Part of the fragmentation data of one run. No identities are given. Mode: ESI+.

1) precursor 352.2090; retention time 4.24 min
335.2381 (999), 334.2329 (435), 317.1396 (337), 294.2055 (462), 288.1584 (413), 235.1000 (369), 207.0620 (348), 180.1414 (396), 153.1126 (342), 149.0239 (636), 136.0845 (326), 131.0876 (331), 125.0989 (553), 111.0508 (402)

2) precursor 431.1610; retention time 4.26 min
314.0452 (155), 285.0351 (161), 285.0211 (267), 282.0769 (198), 280.0630 (425), 277.0911 (278), 269.0446 (999), 268.0588 (236), 254.0570 (199), 253.0525 (244), 242.0532 (162), 241.0484 (575), 177.0352 (205), 86.0957 (387)

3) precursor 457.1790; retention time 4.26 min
440.2363 (352), 439.2890 (621), 439.1910 (708), 396.1148 (357), 386.2105 (432), 295.1609 (518), 295.0645 (480), 268.0652 (468), 229.1646 (844), 229.1541 (999), 217.1010 (542), 149.0183 (372), 107.0555 (342), 94.0721 (347)

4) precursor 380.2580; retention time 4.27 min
363.2799 (224), 362.2803 (999), 345.2529 (114), 344.2710 (83), 292.2040 (48), 291.2105 (152), 273.1995 (53), 250.1806 (338), 248.2081 (59)

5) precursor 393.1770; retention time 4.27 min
179.1406 (71), 162.0221 (999), 161.1340 (386), 144.0119 (651), 137.1314 (44), 133.1068 (63), 120.0794 (41), 119.0842 (93), 116.0169 (715), 105.0706 (57), 95.0838 (56), 81.0717 (72)

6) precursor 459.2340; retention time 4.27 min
459.2280 (999), 442.2317 (141), 441.2217 (132), 441.2078 (120), 409.1819 (169), 388.0488 (141), 356.0985 (114), 341.0892 (153), 308.2287 (116), 236.1153 (114), 234.1864 (114), 187.0994 (143), 128.0828 (114), 104.1072 (147)

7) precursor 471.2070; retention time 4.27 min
454.2431 (701), 454.2276 (999), 453.2646 (385), 441.1722 (322), 436.2940 (304), 409.1943 (364), 357.0169 (671), 352.1956 (250), 247.1928 (389), 247.1802 (291), 245.1638 (300), 233.1260 (644), 196.0946 (367), 177.1011 (439)

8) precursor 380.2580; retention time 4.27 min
363.2841 (249), 363.2614 (61), 362.2806 (999), 345.2563 (143), 344.2692 (93), 292.1914 (76), 291.2071 (116), 274.1812 (44), 273.1924 (45), 250.1807 (448), 248.2008 (64)

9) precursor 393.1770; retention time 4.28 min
353.1737 (41), 179.1472 (124), 163.0236 (47), 162.0232 (999), 161.1364 (122), 161.1274 (92), 144.0111 (343), 133.1005 (125), 120.0801 (51), 119.0851 (85), 116.0173 (692), 95.0857 (107)

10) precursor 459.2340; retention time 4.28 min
442.2234 (370), 373.1107 (461), 313.1424 (349), 269.1666 (566), 245.2006 (999), 235.0321 (342), 224.1358 (384), 215.1121 (586), 203.0479 (419), 187.1066 (420), 149.1104 (398), 149.0210 (377), 115.0805 (454), 86.0997 (768)

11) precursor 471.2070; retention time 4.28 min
471.2112 (999), 454.2684 (186), 454.2354 (255), 412.2244 (197), 357.0185 (215), 353.0165 (241), 247.1897 (330), 245.1619 (257), 242.1187 (165), 217.1734 (189), 204.1128 (228), 161.0581 (241), 147.0462 (236), 146.0648 (193)

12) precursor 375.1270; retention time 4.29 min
302.1193 (110), 301.1188 (791), 283.1105 (405), 273.1251 (388), 255.1146 (380), 204.9819 (235), 204.0737 (166), 204.0623 (192), 190.0514 (106), 172.0404 (231), 149.0451 (70), 149.0230 (238), 148.0397 (999), 138.0907 (82)

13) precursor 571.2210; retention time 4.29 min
443.2048 (248), 442.1974 (460), 296.1323 (125), 295.1274 (999), 293.0828 (69), 279.1462 (107), 278.1180 (278), 277.1200 (297), 265.1006 (96), 186.0981 (96), 166.0911 (424), 166.0829 (350), 120.0824 (679), 103.0552 (97)

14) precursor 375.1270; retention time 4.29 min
352.9966 (216), 302.1215 (80), 301.1215 (999), 283.1087 (290), 273.1248 (208), 255.1157 (406), 207.0674 (118), 204.9822 (261), 204.0731 (139), 204.0639 (155), 166.0902 (99), 149.0236 (403), 148.0399 (988), 120.0807 (125)

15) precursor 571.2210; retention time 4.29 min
571.2292 (204), 468.3582 (170), 442.1992 (773), 301.0932 (253), 296.1300 (166), 295.1288 (999), 278.1101 (304), 253.1623 (140), 232.1023 (179), 205.0993 (142), 186.0938 (145), 166.0860 (773), 120.0849 (828), 120.0776 (426)

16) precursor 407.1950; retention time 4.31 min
407.1955 (216), 390.2328 (96), 389.2452 (81), 346.9966 (83), 308.0863 (85), 305.1374 (99), 247.0984 (78), 201.1267 (92), 176.0405 (426), 176.0304 (83), 161.1323 (81), 160.0767 (90), 158.0282 (999), 104.0167 (78)

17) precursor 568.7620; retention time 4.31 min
551.3434 (426), 551.3077 (411), 550.3146 (392), 492.1796 (268), 465.0953 (283), 429.0480 (535), 378.2714 (388), 305.1256 (532), 223.1093 (645), 184.0743 (999), 172.1432 (332), 166.0848 (341), 105.1143 (320), 104.1072 (818)

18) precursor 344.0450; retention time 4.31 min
326.2372 (158), 308.2250 (137), 281.1207 (148), 255.1990 (177), 252.1956 (187), 220.9545 (699), 220.9440 (243), 192.0889 (173), 189.0555 (408), 176.9631 (225), 149.9765 (146), 149.0235 (424), 137.0247 (999), 129.0920 (150)

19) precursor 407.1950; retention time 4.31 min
362.9948 (80), 347.2255 (69), 345.0011 (80), 316.9952 (62), 235.1464 (84), 234.1139 (79), 207.0778 (65), 204.9808 (73), 176.0390 (452), 161.1328 (82), 158.0279 (999), 156.0381 (86), 127.0823 (76), 116.0199 (138)

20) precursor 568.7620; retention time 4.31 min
551.3188 (892), 550.3066 (393), 532.3129 (224), 524.1317 (249), 429.0530 (285), 412.2200 (238), 393.0341 (245), 291.1302 (206), 263.1771 (202), 231.1042 (252), 194.0478 (220), 184.0797 (999), 166.0891 (345), 104.1071 (536)

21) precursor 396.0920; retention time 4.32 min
379.2581 (112), 379.1805 (89), 307.2465 (100), 268.0032 (102), 240.0017 (252), 224.0073 (155), 189.0695 (111), 164.0689 (120), 147.0448 (999), 146.0632 (440), 119.0732 (123), 118.0726 (107), 118.0648 (619), 117.0586 (95)

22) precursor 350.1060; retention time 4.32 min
333.1766 (173), 333.1034 (170), 309.1319 (226), 307.1408 (303), 293.1412 (283), 291.1588 (166), 251.1444 (319), 241.1473 (153), 204.9883 (266), 204.9759 (192), 191.0823 (222), 173.0719 (999), 163.1241 (153), 149.1134 (133)

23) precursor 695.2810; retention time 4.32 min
663.2725 (218), 645.2572 (178), 530.2124 (303), 357.1561 (407), 357.1414 (268), 325.1259 (772), 325.1083 (287), 304.1505 (204), 303.1380 (337), 299.1453 (187), 204.0652 (698), 182.0829 (999), 164.0722 (411), 158.0845 (330)

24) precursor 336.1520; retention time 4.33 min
336.1483 (190), 255.1695 (270), 179.1465 (626), 161.1417 (396), 161.1305 (999), 137.1358 (300), 133.1023 (203), 123.0813 (194), 119.0861 (841), 109.0986 (242), 106.0749 (222), 95.0884 (226), 95.0836 (234), 91.0536 (238)

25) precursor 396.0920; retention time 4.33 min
379.1959 (171), 304.2079 (126), 304.1828 (126), 240.0057 (283), 224.0020 (166), 175.0939 (124), 164.0717 (124), 160.9922 (279), 156.0718 (130), 155.1277 (171), 147.0442 (709), 118.0652 (999), 91.0590 (184), 83.0931 (144)

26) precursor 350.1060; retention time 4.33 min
333.2162 (884), 333.1917 (675), 315.2299 (725), 315.2044 (934), 307.1244 (645), 297.2045 (695), 291.2113 (656), 271.0728 (973), 252.1886 (675), 249.1471 (861), 179.0970 (880), 173.0738 (999), 113.0787 (854), 81.0765 (636)

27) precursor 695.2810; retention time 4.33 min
677.2856 (255), 663.2701 (185), 645.2548 (248), 357.1644 (252), 357.1439 (823), 325.1185 (999), 321.1445 (152), 304.1327 (154), 303.1364 (412), 303.1268 (184), 204.0682 (681), 182.0798 (735), 164.0720 (259), 158.0814 (194)

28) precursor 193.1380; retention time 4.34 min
149.0243 (165), 148.1244 (106), 147.0938 (61), 135.0473 (135), 134.9935 (93), 133.1000 (87), 133.0730 (71), 132.0698 (357), 118.0678 (109), 111.0916 (999), 106.0609 (188), 105.0737 (85), 105.0594 (100), 96.0680 (67)

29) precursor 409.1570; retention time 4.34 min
392.2254 (284), 391.1708 (181), 348.0020 (194), 347.0091 (185), 346.9952 (205), 319.9987 (184), 319.0040 (278), 288.9558 (160), 247.1441 (254), 247.1314 (999), 243.1404 (181), 229.1192 (425), 120.0861 (207), 115.0533 (215)

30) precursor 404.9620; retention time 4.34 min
360.9979 (78), 344.0086 (46), 343.9957 (101), 342.9919 (999), 317.0045 (42), 315.9974 (49), 314.9993 (472), 299.9728 (191), 197.0698 (128)

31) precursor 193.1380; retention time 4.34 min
165.0765 (217), 150.0974 (147), 135.0539 (208), 135.0431 (118), 133.0755 (158), 132.0758 (255), 121.0328 (125), 111.0999 (171), 111.0921 (999), 107.0465 (127), 106.0650 (322), 105.0720 (171), 96.0724 (173), 91.0562 (149)

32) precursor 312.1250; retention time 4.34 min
267.0283 (66), 254.2182 (54), 231.0871 (65), 230.0840 (999), 212.0844 (58), 212.0711 (119), 189.0036 (233), 152.0382 (67), 117.0715 (49)

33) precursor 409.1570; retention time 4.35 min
401.2943 (120), 391.1907 (145), 366.2037 (79), 365.1936 (98), 347.0018 (101), 346.9910 (82), 303.9817 (81), 299.0241 (68), 248.1357 (136), 247.1308 (999), 229.1182 (76), 224.0151 (75), 203.0572 (127), 201.0359 (81)

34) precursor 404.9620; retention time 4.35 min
361.0014 (182), 343.9893 (69), 342.9920 (999), 332.9838 (44), 329.1620 (42), 314.9946 (483), 299.9715 (95), 284.9483 (50), 257.1396 (42), 148.0664 (55)

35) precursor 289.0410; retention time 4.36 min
225.0564 (54), 216.0840 (66), 216.0741 (75), 215.0710 (999), 197.0616 (75), 153.0193 (937), 150.0271 (61), 149.0244 (988), 141.0714 (84), 135.0457 (71), 131.0528 (44), 121.0336 (45), 107.0554 (147), 107.0490 (304)

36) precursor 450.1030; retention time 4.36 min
410.1919 (250), 409.1848 (999), 391.2610 (373), 363.1296 (206), 319.1438 (312), 295.0920 (241), 200.0759 (223), 200.0656 (603), 186.0604 (390), 184.0726 (211), 172.0699 (209), 163.1247 (215), 142.0605 (202), 120.0801 (894)

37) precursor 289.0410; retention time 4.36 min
272.2075 (72), 271.0629 (70), 216.0746 (221), 215.0705 (999), 208.1346 (80), 197.0588 (97), 154.0252 (75), 153.0176 (922), 149.0235 (918), 141.0675 (86), 135.0436 (86), 129.0748 (70), 121.0305 (255), 107.0508 (717)

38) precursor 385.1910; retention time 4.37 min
385.1856 (364), 368.1960 (125), 349.1287 (132), 329.1911 (104), 283.0913 (135), 283.0795 (265), 282.0883 (245), 282.0750 (999), 267.0525 (341), 252.0719 (170), 179.1282 (103), 161.0588 (153), 133.1014 (135), 91.0542 (115)

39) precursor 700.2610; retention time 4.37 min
539.2321 (125), 538.2207 (397), 507.1959 (349), 506.1922 (999), 479.2003 (45), 385.1486 (45), 373.1398 (71), 353.1110 (40), 341.1165 (102), 166.0850 (126)

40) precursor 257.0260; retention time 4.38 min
216.0521 (52), 211.0517 (999), 200.1358 (66), 199.1318 (58), 187.0396 (59), 183.1051 (63), 183.0556 (344), 163.0425 (68), 156.0476 (161), 155.0607 (348), 119.0825 (49), 115.0397 (63), 97.0276 (78), 69.0327 (43)

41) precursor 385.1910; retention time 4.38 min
368.1980 (177), 367.2831 (134), 367.2304 (134), 339.2101 (145), 326.1524 (126), 324.2074 (143), 317.1459 (117), 283.0822 (321), 282.0799 (999), 269.1321 (183), 268.0690 (165), 268.0571 (224), 267.0663 (149), 225.1015 (123)

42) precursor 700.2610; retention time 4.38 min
539.2227 (108), 538.2231 (389), 507.2011 (309), 506.1935 (999), 488.1848 (51), 373.1392 (74), 166.0862 (106)

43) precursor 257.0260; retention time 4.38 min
212.0621 (100), 211.0669 (203), 211.0515 (999), 200.1351 (65), 199.1372 (71), 187.0399 (69), 184.0563 (100), 183.0596 (528), 156.0501 (128), 155.0670 (151), 155.0595 (175), 128.0522 (56), 98.0295 (59), 97.0292 (183)

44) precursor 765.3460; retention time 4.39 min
751.0645 (411), 715.0403 (402), 707.2782 (500), 695.3644 (685), 694.3143 (392), 668.7440 (402), 639.6000 (480), 556.2468 (539), 477.1634 (450), 449.1860 (382), 419.3440 (676), 388.6613 (402), 326.1026 (607), 300.1567 (999)

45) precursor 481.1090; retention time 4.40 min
464.2472 (65), 464.2001 (83), 463.3094 (63), 463.2895 (58), 452.1409 (64), 435.1318 (54), 420.2019 (70), 402.1905 (61), 391.1367 (96), 376.2146 (107), 376.2000 (79), 366.1233 (102), 365.1237 (999), 331.1893 (60)

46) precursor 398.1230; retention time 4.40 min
294.0834 (42), 267.1504 (43), 267.1092 (177), 266.1073 (999), 248.0960 (184), 239.1663 (42), 231.0753 (47), 182.0509 (870)

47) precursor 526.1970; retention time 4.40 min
508.2061 (149), 494.2023 (90), 448.9698 (69), 438.2298 (112), 392.1370 (70), 364.1418 (76), 341.1177 (202), 329.1160 (129), 326.1228 (171), 325.1284 (506), 325.1172 (999), 206.0793 (61), 138.0944 (60), 122.0624 (82)

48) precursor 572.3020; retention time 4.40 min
547.6075 (438), 536.3624 (546), 513.2000 (500), 494.2840 (676), 443.2639 (538), 422.8802 (999), 414.1305 (469), 406.1624 (395), 365.2357 (423), 355.1385 (446), 330.1694 (546), 240.0434 (775), 147.0882 (630), 120.0785 (889)

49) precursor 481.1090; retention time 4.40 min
464.1868 (220), 446.2497 (115), 404.2831 (107), 402.1763 (158), 393.0747 (141), 391.1323 (111), 376.2035 (207), 365.1188 (999), 320.1252 (120), 297.1370 (143), 245.0895 (103), 245.0689 (142), 229.1386 (128), 180.1064 (134)

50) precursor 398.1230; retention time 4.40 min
267.1099 (130), 266.1080 (999), 248.1060 (52), 248.0931 (89), 231.0754 (80), 183.0536 (44), 182.0496 (662)

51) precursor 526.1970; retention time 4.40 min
508.2042 (163), 494.1952 (245), 407.8645 (143), 350.2163 (96), 345.7108 (100), 342.1254 (116), 331.1888 (120), 325.1215 (999), 297.1204 (143), 282.0716 (98), 274.0978 (100), 268.2010 (155), 195.1189 (92), 146.0638 (98)

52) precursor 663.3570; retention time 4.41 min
663.3646 (247), 636.3098 (185), 601.1323 (172), 593.3566 (146), 516.3162 (275), 484.1953 (180), 481.1461 (180), 375.2379 (154), 370.2598 (167), 369.2530 (719), 347.2248 (146), 341.2575 (965), 295.1284 (627), 270.1837 (999)

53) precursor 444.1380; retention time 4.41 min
427.1682 (195), 426.2552 (254), 426.1865 (244), 426.1520 (419), 401.0787 (241), 384.1269 (231), 356.1289 (219), 355.1171 (779), 336.0800 (256), 328.0721 (435), 282.0792 (647), 219.0669 (219), 137.0600 (999), 123.0448 (331)

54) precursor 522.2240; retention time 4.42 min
522.2278 (308), 447.2166 (393), 376.1778 (110), 358.1736 (120), 348.2145 (103), 273.1557 (464), 273.1445 (107), 255.1525 (291), 204.0629 (123), 197.1539 (155), 162.0227 (999), 161.1418 (103), 161.1310 (125), 116.0197 (165)

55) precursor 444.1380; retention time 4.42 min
426.1619 (172), 366.1251 (101), 355.1280 (158), 355.1137 (303), 336.0854 (97), 328.0781 (137), 324.1966 (95), 290.1017 (151), 282.0794 (609), 282.0686 (169), 231.1775 (146), 219.0680 (136), 138.0677 (123), 137.0598 (999)

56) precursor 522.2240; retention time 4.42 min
448.2217 (100), 447.2188 (222), 393.2116 (147), 310.6731 (94), 273.1513 (124), 255.1472 (230), 197.1532 (233), 179.1460 (261), 162.0295 (563), 162.0227 (999), 161.1351 (151), 144.0170 (119), 144.0085 (93), 116.0172 (105)

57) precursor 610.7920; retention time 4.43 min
494.2550 (152), 475.2566 (240), 473.7552 (457), 424.2262 (124), 414.2240 (256), 328.2647 (147), 247.1337 (318), 247.1240 (188), 187.1067 (264), 148.0670 (220), 148.0591 (999), 130.0497 (197), 120.0825 (221), 84.0425 (143)

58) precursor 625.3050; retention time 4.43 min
625.3007 (637), 608.2883 (251), 552.2196 (194), 500.2576 (142), 491.2887 (326), 458.2383 (241), 224.1099 (190), 223.1131 (315), 223.1031 (212), 215.1371 (390), 177.1048 (291), 166.0881 (999), 120.0826 (238), 120.0765 (308)

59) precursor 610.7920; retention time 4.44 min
594.1184 (471), 525.9088 (291), 473.7529 (321), 392.2359 (271), 328.2773 (521), 327.1062 (351), 315.1028 (396), 247.1442 (261), 247.1279 (501), 148.0681 (991), 148.0603 (999), 130.0490 (672), 120.0827 (481), 72.0792 (471)

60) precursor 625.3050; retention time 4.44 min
607.2420 (140), 500.2747 (166), 426.6570 (166), 336.1974 (163), 243.1365 (275), 224.1140 (168), 223.1093 (999), 215.1415 (439), 197.1294 (150), 187.1457 (320), 177.1062 (263), 166.0912 (935), 120.0815 (828), 86.0975 (659)

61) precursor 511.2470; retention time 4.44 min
469.1964 (187), 460.2492 (246), 448.0845 (220), 414.2084 (299), 412.2846 (263), 407.2330 (224), 388.1601 (214), 376.2296 (266), 371.1252 (233), 362.1125 (322), 329.1292 (194), 311.1140 (310), 311.1012 (999), 300.1608 (260)

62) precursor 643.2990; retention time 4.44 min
643.2980 (999), 627.0538 (503), 622.8256 (524), 581.2913 (517), 508.1603 (446), 331.1840 (432), 330.1763 (433), 230.1623 (439), 201.1352 (744), 201.1225 (439), 166.0920 (984), 145.1021 (439), 129.1008 (680), 120.0842 (744)

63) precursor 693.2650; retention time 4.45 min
676.2670 (55), 675.2712 (68), 638.3270 (61), 337.1504 (176), 337.1344 (137), 320.1374 (202), 320.1236 (73), 319.1293 (999), 301.1183 (174), 204.0728 (69)

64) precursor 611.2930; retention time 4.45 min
595.3095 (324), 594.1324 (452), 593.2918 (318), 551.2791 (403), 541.1996 (312), 482.7304 (299), 474.7738 (999), 465.2022 (382), 387.1967 (382), 367.2463 (407), 184.0707 (299), 141.1027 (337), 120.0826 (541), 72.0915 (541)

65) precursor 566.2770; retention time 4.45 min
566.2714 (889), 549.3378 (151), 548.2480 (169), 534.2274 (248), 507.2824 (999), 490.1909 (200), 444.1776 (166), 412.1649 (257), 390.1778 (169), 326.2068 (157), 251.1777 (181), 239.0851 (175), 184.0710 (487), 104.1077 (616)

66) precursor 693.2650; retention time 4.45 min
676.2830 (50), 675.2725 (107), 547.1525 (75), 357.1438 (64), 337.1454 (374), 320.1315 (96), 319.1309 (999), 301.1163 (130), 287.0657 (41), 259.1017 (42), 204.0665 (71)

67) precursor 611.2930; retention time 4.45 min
496.2636 (513), 485.1774 (504), 450.2410 (441), 435.1451 (999), 291.1175 (468), 276.0609 (423), 260.1585 (504), 173.0973 (504), 161.0607 (580), 160.0367 (486), 137.0368 (468), 113.0643 (432), 104.1070 (468), 72.0862 (450)

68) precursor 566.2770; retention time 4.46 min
566.2751 (531), 549.3243 (247), 535.2321 (280), 534.2498 (252), 534.2206 (255), 507.2824 (999), 414.1808 (285), 413.1725 (272), 387.0369 (247), 274.1594 (252), 184.0827 (375), 184.0724 (566), 153.0841 (447), 129.0684 (299)

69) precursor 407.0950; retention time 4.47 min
346.1255 (159), 345.1218 (999), 344.9901 (49)

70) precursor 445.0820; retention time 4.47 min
427.1981 (80), 399.1251 (84), 399.1142 (190), 389.3889 (97), 336.0862 (188), 329.0661 (106), 328.0631 (191), 282.0792 (999), 275.0847 (90), 275.0647 (85), 220.0686 (145), 206.0365 (108), 151.0432 (83), 137.0629 (109)

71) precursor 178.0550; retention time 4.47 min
162.0687 (85), 161.0677 (105), 161.0590 (105), 152.0616 (165), 136.0900 (90), 133.0643 (999), 118.0430 (604), 107.0500 (107), 105.0699 (190), 103.0560 (516), 91.0546 (257), 90.0468 (272), 79.0529 (164), 77.0341 (175)

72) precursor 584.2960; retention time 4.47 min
567.3610 (258), 567.3143 (401), 566.3098 (520), 516.2087 (277), 461.2335 (293), 450.2285 (331), 422.3089 (420), 337.0939 (243), 305.2080 (362), 242.1367 (254), 184.0833 (681), 184.0766 (999), 184.0690 (803), 104.1069 (823)

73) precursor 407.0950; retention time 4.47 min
361.1178 (56), 346.1261 (129), 345.1219 (999)

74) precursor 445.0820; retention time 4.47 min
428.2278 (185), 402.1795 (208), 399.2011 (167), 399.1184 (592), 324.9558 (177), 298.0591 (193), 295.0791 (172), 283.0868 (167), 282.0939 (411), 282.0769 (999), 196.1508 (206), 172.0462 (167), 138.0596 (175), 95.0961 (195)

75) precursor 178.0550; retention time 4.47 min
161.0609 (454), 134.0697 (359), 133.0676 (999), 133.0596 (357), 118.0502 (237), 118.0415 (691), 109.0642 (229), 105.0707 (168), 103.0570 (610), 103.0518 (385), 91.0529 (237), 90.0483 (342), 79.0549 (209), 77.0390 (314)

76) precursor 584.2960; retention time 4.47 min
567.3814 (126), 566.3296 (189), 566.2991 (168), 454.3110 (95), 368.0850 (123), 324.2308 (150), 263.0377 (179), 229.1610 (125), 201.0679 (92), 184.0772 (999), 171.1611 (113), 121.0288 (90), 118.0939 (97), 104.1098 (402)

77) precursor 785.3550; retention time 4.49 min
785.3520 (999), 769.2794 (112), 768.3500 (295), 767.3469 (650), 753.3285 (96), 735.3085 (200), 719.1988 (89), 668.6403 (110), 662.3151 (104), 628.5191 (91), 605.2480 (83), 528.7997 (78), 326.1806 (76), 286.1242 (84)

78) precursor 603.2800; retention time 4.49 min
586.3802 (485), 585.2663 (548), 545.2184 (999), 537.7207 (494), 463.2109 (505), 450.1172 (559), 449.3209 (656), 398.1581 (581), 270.0843 (860), 211.0829 (527), 203.0638 (548), 201.1343 (581), 185.0720 (452), 131.0410 (935)

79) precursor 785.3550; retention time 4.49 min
785.3657 (999), 772.9525 (145), 768.3417 (68), 768.2542 (62), 767.3690 (236), 767.3369 (122), 767.2291 (57), 735.3306 (97), 728.8137 (70), 637.8791 (60), 618.3275 (62), 529.2978 (82), 528.7881 (81), 344.1921 (61)

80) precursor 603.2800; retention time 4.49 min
577.2240 (680), 545.2271 (912), 541.1847 (709), 521.2531 (840), 509.1260 (796), 488.7461 (738), 445.7840 (666), 343.1455 (782), 333.0965 (637), 269.1180 (666), 245.1336 (680), 229.1148 (680), 145.0556 (695), 142.0895 (999)

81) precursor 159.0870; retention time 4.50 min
131.0877 (738), 130.0788 (249), 129.0782 (122), 129.0688 (699), 128.0660 (318), 118.0782 (134), 117.0714 (999), 116.0669 (200), 115.0577 (384), 115.0514 (410), 105.0779 (145), 105.0708 (155), 91.0553 (921), 79.0572 (110)

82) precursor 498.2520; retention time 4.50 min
481.2062 (52), 480.2749 (117), 462.2673 (48), 420.2399 (116), 309.2103 (97), 294.1447 (89), 291.1943 (75), 269.1072 (999), 251.0971 (243), 233.0836 (52)

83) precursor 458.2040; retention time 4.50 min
441.2389 (89), 427.2078 (313), 426.2063 (999), 399.2194 (59), 382.2232 (81), 344.1240 (201), 343.1643 (157), 284.1015 (40), 216.0681 (58), 201.1334 (44), 178.0883 (130), 173.0865 (47), 161.0604 (246), 146.0606 (86)

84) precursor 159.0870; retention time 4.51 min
144.0957 (210), 131.0868 (966), 130.0826 (135), 129.0694 (778), 128.0625 (301), 127.0538 (107), 117.0739 (392), 117.0671 (315), 116.0592 (325), 115.0619 (222), 115.0532 (984), 105.0687 (272), 91.0553 (999), 77.0383 (112)

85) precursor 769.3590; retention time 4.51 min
769.3650 (999), 738.3351 (26), 720.0089 (31), 710.3555 (22), 586.7877 (21), 562.1425 (21), 540.2538 (21), 482.1435 (21), 463.9531 (23), 457.7402 (20), 431.1980 (36), 406.1237 (25), 272.1483 (20), 172.0761 (24)

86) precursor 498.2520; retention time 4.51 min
498.2493 (53), 480.2805 (90), 480.2598 (66), 462.2733 (52), 455.1894 (69), 426.2085 (99), 420.2401 (118), 309.2029 (107), 305.0684 (64), 291.1969 (90), 269.1072 (999), 251.0969 (261), 233.0830 (67), 172.0731 (72)

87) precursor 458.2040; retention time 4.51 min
440.2582 (105), 427.2137 (287), 427.1990 (113), 426.2127 (827), 426.1980 (999), 382.2147 (130), 344.1637 (99), 344.1281 (327), 344.1165 (212), 343.1775 (104), 178.0883 (498), 161.0627 (945), 146.0602 (119), 133.0692 (151)

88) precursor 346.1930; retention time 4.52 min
328.2140 (623), 317.0685 (90), 310.2101 (231), 310.1991 (249), 265.1560 (84), 259.1162 (77), 208.1347 (893), 203.0918 (86), 157.0869 (82), 144.0720 (185), 144.0646 (101), 126.0545 (999), 121.1045 (90), 116.0561 (95)

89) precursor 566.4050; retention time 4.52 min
549.4349 (150), 549.4147 (98), 548.4177 (999), 548.3001 (65), 530.4259 (55), 523.2598 (57), 435.3611 (65), 435.3427 (136), 265.0560 (60), 209.1730 (99), 184.0827 (70), 184.0748 (272), 104.1098 (219), 104.1051 (90)

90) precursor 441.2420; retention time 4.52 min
424.2818 (296), 381.1665 (322), 328.2273 (651), 300.1882 (296), 215.1055 (270), 212.1581 (368), 211.1451 (588), 197.1295 (378), 197.0980 (999), 169.1357 (708), 161.0599 (329), 157.1348 (312), 126.0575 (279), 86.0976 (650)

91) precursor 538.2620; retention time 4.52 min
538.2650 (999), 531.2914 (127), 512.3285 (121), 509.2005 (164), 479.2112 (134), 475.1125 (108), 438.4586 (108), 402.1466 (186), 386.1663 (127), 360.1398 (117), 360.1143 (132), 311.1849 (156), 255.0773 (203), 120.0888 (143)

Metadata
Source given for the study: cover crops
Preparation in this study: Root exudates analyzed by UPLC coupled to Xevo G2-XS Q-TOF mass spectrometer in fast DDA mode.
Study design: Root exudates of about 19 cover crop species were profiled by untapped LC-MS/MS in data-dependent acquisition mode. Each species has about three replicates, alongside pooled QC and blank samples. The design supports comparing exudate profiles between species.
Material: root exudate
Study: CoverCrop RootExudates LCMS/MS DDA
